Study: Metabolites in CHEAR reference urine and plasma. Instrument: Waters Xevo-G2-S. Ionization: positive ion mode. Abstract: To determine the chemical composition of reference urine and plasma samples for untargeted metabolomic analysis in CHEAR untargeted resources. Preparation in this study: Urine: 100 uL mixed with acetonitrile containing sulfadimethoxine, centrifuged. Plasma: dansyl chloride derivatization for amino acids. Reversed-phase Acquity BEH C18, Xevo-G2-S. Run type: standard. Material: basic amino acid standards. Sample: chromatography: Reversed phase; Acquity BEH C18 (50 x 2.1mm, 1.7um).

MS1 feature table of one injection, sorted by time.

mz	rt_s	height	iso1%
472.086	378	6.0e2	-
168.017	378	4.5e2	-
146.060	378	3.3e2	-
493.080	379	1.0e3	-
272.047	379	3.8e2	-
108.067	379	3.4e2	-
236.934	379	3.2e2	-
144.001	380	8.1e2	-
391.160	380	7.4e2	-
239.063	380	6.4e2	-
194.116	381	1.1e3	-
739.175	381	8.4e2	-
721.132	384	8.9e2	-
167.077	384	5.2e2	-
127.058	384	4.9e2	-
167.069	385	9.3e2	-
171.100	385	9.0e2	-
414.155	385	8.7e2	-
738.220	385	7.8e2	-
733.154	385	7.3e2	-
156.073	385	6.5e2	-
139.054	385	6.0e2	-
585.225	385	5.4e2	-
289.034	385	4.1e2	-
144.977	386	1.1e3	-
90.526	386	9.6e2	-
259.018	386	9.4e2	-
361.070	386	8.5e2	-
81.523	386	7.1e2	-
692.191	386	6.5e2	-
107.059	387	6.4e2	-
172.952	388	5.5e2	-
184.978	388	4.7e2	-
691.188	389	7.3e2	-
269.038	389	7.0e2	-
174.955	389	5.7e2	-
239.054	389	5.3e2	-
139.019	389	5.0e2	-
130.064	390	8.1e2	-
140.050	390	7.3e2	-
287.026	390	7.2e2	-
171.091	390	4.6e2	-
90.533	390	3.0e2	-
235.054	391	1.0e3	-
184.989	391	6.9e2	-
501.108	391	6.6e2	-
569.079	391	2.8e2	-
271.038	392	1.0e3	-
194.112	392	8.7e2	-
280.083	392	7.6e2	-
238.041	392	6.5e2	-
123.050	392	6.4e2	-
539.174	392	6.4e2	-
143.990	392	3.9e2	-
864.084	392	3.1e2	-
102.539	393	6.8e2	-
158.971	393	5.7e2	-
413.094	393	4.8e2	-
276.040	393	4.4e2	-
311.993	393	4.4e2	-
221.025	393	4.0e2	-
557.036	393	3.7e2	-
186.957	394	1.0e3	-
694.218	394	8.1e2	-
252.210	394	5.6e2	-
111.038	394	4.0e2	-
528.014	394	3.9e2	-
368.111	394	3.3e2	-
186.953	395	9.0e2	-
81.523	395	7.9e2	-
271.009	395	7.2e2	-
403.139	395	5.7e2	-
472.102	395	4.5e2	-
585.046	395	4.3e2	-
586.234	395	3.4e2	-
172.957	396	1.0e3	-
693.231	396	9.0e2	-
102.531	396	7.7e2	-
236.939	396	5.3e2	-
715.201	396	4.1e2	-
757.155	396	3.0e2	-
487.101	396	2.9e2	-
288.916	397	1.0e3	-
288.030	397	8.9e2	-
347.094	397	8.8e2	-
607.193	397	7.8e2	-
236.061	397	5.8e2	-
290.042	397	4.3e2	-
200.202	397	3.1e2	-
143.999	398	1.1e3	-
259.026	398	9.8e2	-
471.116	398	8.4e2	-
436.020	398	6.6e2	-
154.991	398	5.5e2	-
158.001	398	5.4e2	-
481.252	398	4.1e2	-
223.987	398	2.8e2	-
176.954	398	2.7e2	-
111.520	399	3.6e2	-
266.923	399	3.2e2	-
158.004	400	7.9e2	-
238.052	400	7.4e2	-
255.014	400	7.2e2	-
206.068	400	6.8e2	-
460.163	400	6.4e2	-
763.158	400	6.3e2	-
230.140	400	5.9e2	-
172.962	400	4.5e2	-
111.043	400	4.5e2	-
138.992	400	3.6e2	-
146.058	400	2.5e2	-
501.114	401	1.1e3	-
636.183	401	8.5e2	-
297.038	401	5.3e2	-
184.004	401	3.6e2	-
569.049	401	3.0e2	-
195.541	402	9.4e2	-
229.155	402	8.1e2	-
220.931	402	7.1e2	-
184.978	402	6.9e2	-
141.962	402	5.8e2	-
221.015	402	5.3e2	-
364.021	402	3.8e2	-
221.028	402	3.5e2	-
501.081	402	3.1e2	-
255.942	403	6.5e2	-
155.068	403	6.1e2	-
291.027	403	5.2e2	-
139.019	403	4.9e2	-
599.233	403	4.0e2	-
155.078	403	3.7e2	-
266.935	404	6.9e2	-
128.058	404	6.8e2	-
168.013	404	5.7e2	-
271.053	404	5.6e2	-
141.954	404	3.8e2	-
176.952	404	2.7e2	-
131.533	405	9.6e2	-
112.018	405	9.3e2	-
110.029	405	6.3e2	-
273.025	405	6.1e2	-
100.112	405	3.4e2	-
143.994	406	1.1e3	-
413.087	406	7.7e2	-
197.103	406	3.1e2	-
139.981	407	1.0e3	-
229.129	407	1.0e3	-
253.055	407	9.1e2	-
123.049	407	6.4e2	-
655.256	407	5.4e2	-
195.535	407	5.2e2	-
569.069	407	5.1e2	-
525.102	407	4.8e2	-
171.142	407	4.0e2	-
372.061	408	1.0e3	-
146.986	408	9.7e2	-
194.113	408	8.8e2	-
311.988	408	3.4e2	-
186.544	409	9.3e2	-
226.952	409	7.6e2	-
372.074	409	7.4e2	-
102.536	409	6.6e2	-
587.148	409	6.3e2	-
172.952	409	6.2e2	-
112.022	409	5.8e2	-
186.981	410	8.1e2	-
108.069	410	5.9e2	-
141.958	410	5.5e2	-
502.115	410	5.1e2	-
622.182	410	4.7e2	-
255.946	411	7.9e2	-
393.208	411	5.6e2	-
337.122	411	4.7e2	-
157.074	412	6.9e2	-
146.063	412	5.6e2	-
669.203	412	4.5e2	-
157.078	414	8.6e2	-
103.042	414	7.4e2	-
312.001	414	6.1e2	-
86.018	414	5.8e2	-
264.862	414	5.1e2	-
541.071	414	2.9e2	-
275.055	415	9.1e2	-
144.085	415	8.0e2	-
670.234	415	6.4e2	-
290.033	415	6.1e2	-
305.156	415	4.7e2	-
349.179	416	8.6e2	-
143.075	416	5.1e2	-
97.995	416	3.6e2	-
488.363	417	8.4e2	-
669.280	418	7.3e2	-
473.365	419	8.4e2	-
369.221	419	6.8e2	-
458.300	419	6.3e2	-
220.928	420	7.6e2	-
500.365	420	7.2e2	-
235.055	420	4.3e2	-
110.023	421	7.4e2	-
129.062	421	5.8e2	-
167.074	421	5.6e2	-
388.201	422	8.2e2	-
270.114	422	7.0e2	-
97.991	422	5.7e2	-
336.122	422	5.3e2	-
186.955	422	3.3e2	-
457.288	422	3.2e2	-
239.061	423	8.9e2	-
192.034	423	8.6e2	-
146.973	423	7.4e2	-
174.089	423	6.1e2	-
493.308	423	4.0e2	-
413.189	424	5.9e2	-
337.123	424	4.0e2	-
255.958	424	3.2e2	-
140.070	425	1.1e3	-
143.998	425	1.1e3	-
219.055	425	6.4e2	-
81.520	425	4.6e2	-
359.202	425	4.3e2	-
160.098	426	1.0e3	-
226.956	426	9.3e2	-
254.059	426	6.8e2	-
356.903	426	6.0e2	-
393.211	426	5.6e2	-
220.044	426	5.2e2	-
172.119	427	9.5e2	-
520.338	427	7.1e2	-
288.935	427	5.3e2	-
255.057	427	3.1e2	-
525.274	427	2.4e2	-
107.060	428	6.7e2	-
131.527	428	4.8e2	-
262.180	428	4.3e2	-
141.960	428	3.8e2	-
103.949	428	2.3e2	-
139.999	429	8.5e2	-
296.046	429	8.1e2	-
423.227	429	6.9e2	-
473.338	429	6.3e2	-
327.246	429	6.3e2	-
132.536	429	5.9e2	-
139.019	429	4.8e2	-
306.887	429	3.3e2	-
388.235	429	2.6e2	-
366.129	429	2.4e2	-
174.093	430	9.4e2	-
143.995	430	7.7e2	-
517.375	430	5.8e2	-
103.961	430	5.0e2	-
708.488	430	4.7e2	-
140.064	431	8.2e2	-
501.097	431	7.5e2	-
186.957	431	4.6e2	-
156.089	431	4.5e2	-
157.097	431	3.6e2	-
250.172	431	3.5e2	-
220.935	432	9.7e2	-
290.014	432	9.1e2	-
288.909	432	8.5e2	-
288.928	432	8.4e2	-
143.056	432	5.9e2	-
179.122	432	3.8e2	-
394.350	433	8.3e2	-
141.977	433	7.7e2	-
567.192	433	6.3e2	-
133.071	433	5.9e2	-
362.925	433	4.3e2	-
443.232	433	4.1e2	-
290.028	434	1.0e3	-
226.940	434	7.7e2	-
678.474	434	7.2e2	-
466.315	434	6.9e2	-
170.099	434	5.9e2	-
81.521	434	4.5e2	-
126.049	434	3.8e2	-
349.178	434	3.7e2	-
508.313	435	9.4e2	-
399.312	435	6.7e2	-
259.024	435	6.5e2	-
521.339	435	6.3e2	-
186.981	435	6.0e2	-
619.432	435	5.8e2	-
618.477	436	1.0e3	-
464.292	436	9.2e2	-
331.218	436	7.2e2	-
388.218	436	6.8e2	-
335.125	436	6.3e2	-
414.180	436	6.1e2	-
494.300	436	3.3e2	-
343.218	436	2.6e2	-
171.149	437	9.3e2	-
158.965	437	8.9e2	-
301.073	437	8.5e2	-
471.099	437	8.2e2	-
184.989	437	7.7e2	-
546.415	437	7.5e2	-
107.063	437	6.8e2	-
251.060	437	6.0e2	-
168.018	437	5.1e2	-
508.353	437	5.1e2	-
336.313	437	3.0e2	-
501.077	438	8.3e2	-
239.064	438	7.5e2	-
174.954	438	7.2e2	-
149.085	438	6.9e2	-
523.084	438	6.6e2	-
266.935	438	6.5e2	-
102.538	438	6.5e2	-
157.078	438	4.5e2	-
123.047	439	6.1e2	-
102.536	439	5.9e2	-
170.072	439	5.3e2	-
105.955	439	5.1e2	-
235.069	439	5.0e2	-
551.350	440	8.9e2	-
168.076	440	6.2e2	-
274.273	440	5.9e2	-
111.519	440	5.6e2	-
144.005	440	3.2e2	-
360.185	441	4.3e2	-
520.339	442	8.7e2	-
541.041	442	5.3e2	-
102.532	442	4.8e2	-
538.009	442	4.1e2	-
160.078	443	9.1e2	-
539.009	443	9.0e2	-
131.528	443	7.3e2	-
421.235	443	5.7e2	-
356.904	443	5.5e2	-
108.065	443	5.3e2	-
143.066	443	5.2e2	-
301.072	444	7.6e2	-
708.473	444	4.9e2	-
226.964	444	4.9e2	-
421.216	444	4.6e2	-
393.201	444	3.2e2	-
382.302	444	2.7e2	-
473.993	445	9.2e2	-
191.049	445	8.1e2	-
107.058	445	6.9e2	-
158.960	445	6.7e2	-
442.357	445	6.2e2	-
424.888	445	4.6e2	-
486.352	445	4.6e2	-
359.205	445	4.4e2	-
531.387	445	4.0e2	-
192.138	445	4.0e2	-
466.409	446	9.1e2	-
100.112	446	8.8e2	-
230.146	446	8.5e2	-
443.340	446	8.0e2	-
476.016	446	7.6e2	-
392.333	446	7.5e2	-
444.337	446	5.2e2	-
523.098	446	4.4e2	-
422.347	446	4.3e2	-
460.301	446	3.6e2	-
111.040	446	3.5e2	-
538.071	446	3.4e2	-
119.091	446	3.2e2	-
416.277	446	2.8e2	-
282.282	446	2.6e2	-
90.526	448	9.2e2	-
358.189	448	7.7e2	-
140.065	448	7.6e2	-
105.953	448	6.2e2	-
354.261	448	5.0e2	-
708.539	448	4.9e2	-
556.434	448	4.3e2	-
512.401	448	3.5e2	-
384.339	448	3.2e2	-
422.280	449	6.5e2	-
365.140	449	6.5e2	-
517.391	449	4.5e2	-
194.110	450	8.3e2	-
392.306	450	5.0e2	-
281.094	450	3.4e2	-
219.054	450	2.7e2	-
474.395	451	8.3e2	-
173.077	451	6.7e2	-
541.009	451	5.1e2	-
663.424	451	4.6e2	-
398.285	451	4.6e2	-
531.368	451	4.2e2	-
389.210	451	3.1e2	-
143.059	452	1.0e3	-
230.142	452	7.6e2	-
296.015	452	7.6e2	-
221.007	452	6.3e2	-
102.535	452	5.1e2	-
170.092	452	4.3e2	-
541.030	453	1.0e3	-
355.051	453	9.9e2	-
709.508	453	9.2e2	-
168.082	453	9.1e2	-
423.386	453	8.0e2	-
430.907	453	6.3e2	-
220.929	453	5.6e2	-
337.118	453	5.4e2	-
